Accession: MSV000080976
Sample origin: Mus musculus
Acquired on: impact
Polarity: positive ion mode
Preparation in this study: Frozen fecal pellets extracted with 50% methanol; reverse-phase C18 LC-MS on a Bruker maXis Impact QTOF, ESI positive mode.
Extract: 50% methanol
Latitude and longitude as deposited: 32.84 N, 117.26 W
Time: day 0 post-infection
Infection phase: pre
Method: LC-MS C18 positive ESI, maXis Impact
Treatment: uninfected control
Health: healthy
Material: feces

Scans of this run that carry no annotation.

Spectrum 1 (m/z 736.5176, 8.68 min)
ProductMz|INTENSITY
87.0492|31
99.0824|45
108.0912|31
117.0943|100
131.0765|26
133.0906|28
157.1078|34
175.1355|91
186.1290|32
233.1781|39
244.1682|30
313.2026|44
371.2413|33
380.2496|51
389.2504|48
390.2542|26
409.2730|55
409.7717|41
438.2878|68
438.7930|40
447.2924|57
448.2939|22
467.3120|41
467.8130|25
496.3382|33
496.8341|39
505.3318|35
525.3495|59
554.3710|58
554.8751|25
563.3864|28
583.3949|46
621.4238|22
679.4634|27
684.4502|22
696.4684|22

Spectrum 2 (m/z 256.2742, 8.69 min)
ProductMz|INTENSITY
69.0755|27
70.0704|26
83.0906|21
84.0852|92
95.0905|22
97.1046|26
98.1007|44
238.2574|100

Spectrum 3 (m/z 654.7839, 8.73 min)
ProductMz|INTENSITY
87.0482|51
89.0639|47
99.0865|35
115.0783|33
117.0956|89
133.0891|100
157.1263|27
166.0918|26
175.1375|64
177.1157|40
233.1784|38
347.2060|34
389.2513|90
393.2080|26
405.2454|40
417.2549|26
425.2643|34
433.2396|25
433.2773|26
447.2943|52
449.2771|25
505.3354|37
595.3967|67
595.7338|62
596.0739|40
621.4223|29
627.3486|24
651.4346|27
652.4277|30
652.7466|43
653.0604|77

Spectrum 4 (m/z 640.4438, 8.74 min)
ProductMz|INTENSITY
87.0491|53
89.0657|55
99.0848|77
108.0896|47
117.0946|79
133.0896|100
144.0800|43
177.1155|61
305.1589|37
363.1327|33
377.2179|34
401.2588|27
405.2473|28
447.2941|73
505.3304|30
563.3746|41
580.7258|28
609.3817|28
621.4210|27
637.3990|55
638.0735|35
638.3862|45
638.7193|37

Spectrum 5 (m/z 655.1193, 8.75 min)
ProductMz|INTENSITY
87.0468|23
89.0660|42
99.0840|54
115.0799|63
117.0955|100
133.0893|46
157.1239|26
166.0930|45
175.1355|97
177.1146|24
313.2012|32
331.2113|39
347.2080|23
349.1848|25
389.2496|54
403.2484|24
447.2986|55
455.2743|24
513.2990|22
523.3157|26
563.3776|47
569.3138|30
583.3320|23
595.3973|55
595.7342|33
596.0675|24
600.0727|44
621.4077|28
625.3796|32
641.3715|23
652.0752|35
652.4064|36
652.7419|23
653.0571|74
653.4015|65

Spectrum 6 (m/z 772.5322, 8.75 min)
ProductMz|INTENSITY
87.0493|26
99.0841|39
103.0448|12
108.0890|30
115.0797|34
117.0646|10
117.0952|100
132.1062|11
137.1103|15
157.1257|47
175.1371|78
176.1426|13
186.1281|14
233.1775|32
291.2198|10
361.1754|12
387.2368|10
389.2540|24
419.2244|12
447.2936|27
448.2980|15
463.3130|10
477.2693|14
505.3419|30
507.3143|12
535.3097|10
563.3854|18
593.3535|10
623.3974|11
651.3881|12
709.4410|18
710.4364|11
747.8235|12
767.4778|17
768.4818|10

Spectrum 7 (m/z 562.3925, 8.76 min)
ProductMz|INTENSITY
87.0460|36
89.0652|35
117.0956|100
157.1281|34
175.1383|82
305.1574|34
313.1937|37
371.2426|31
389.2473|72
390.2604|54
447.3012|36
465.2723|40
505.3301|34
559.3879|44
559.4177|56
559.5139|36

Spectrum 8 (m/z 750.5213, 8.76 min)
ProductMz|INTENSITY
79.0708|3
87.0486|5
89.0633|3
97.0704|4
99.0846|9
108.0904|10
115.0788|3
117.0947|15
133.0902|6
137.1099|3
157.1110|6
157.1262|7
175.1372|15
177.1183|4
186.1266|4
215.1482|4
233.1776|10
313.1990|4
389.2528|4
433.2405|4
447.2984|4
491.2919|4
505.3427|5
607.3745|5
688.7884|3
747.1227|3
747.4839|84
747.7399|5
747.8201|100
748.1523|59
748.4862|36
748.8204|19

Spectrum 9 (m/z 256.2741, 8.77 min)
ProductMz|INTENSITY
69.0755|45
70.0699|44
79.0611|9
81.0739|18
83.0906|46
84.0859|100
97.1051|22
98.0996|20
111.1208|8
112.1167|10
224.2465|8
238.2565|83
239.2598|19

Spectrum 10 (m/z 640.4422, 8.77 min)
ProductMz|INTENSITY
89.0627|48
99.0850|54
115.0798|45
117.0947|100
132.1068|25
133.0910|83
134.0941|28
157.1273|46
175.1368|63
176.1411|26
177.1160|26
233.1789|31
363.2046|33
371.2480|25
389.2572|82
405.2499|37
447.2957|85
481.2675|35
505.3408|25
525.3001|48
549.3295|37
583.3305|29
607.8657|27
611.3737|24
637.4014|51
637.7370|31
638.0819|26
638.3876|43
638.7151|51

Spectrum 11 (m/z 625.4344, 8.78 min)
ProductMz|INTENSITY
477.9894|4
540.0071|11
558.0188|4
622.0303|100
623.0322|21

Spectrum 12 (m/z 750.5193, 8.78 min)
ProductMz|INTENSITY
87.0482|4
99.0858|7
115.0795|5
117.0951|17
137.1123|3
157.1252|7
166.1347|4
175.1362|11
179.1023|4
233.1771|5
244.1691|4
371.2456|5
375.1998|4
389.2519|7
426.2447|3
429.2855|5
447.2986|7
505.3364|12
549.3276|6
563.3811|4
665.4125|4
688.1173|3
688.4552|10
688.7952|6
689.1296|5
693.4608|4
711.9622|3
721.9998|5
723.4391|4
732.8041|5
747.1465|5
747.4856|77
747.8188|100
748.1544|63
748.4849|37
748.8199|13
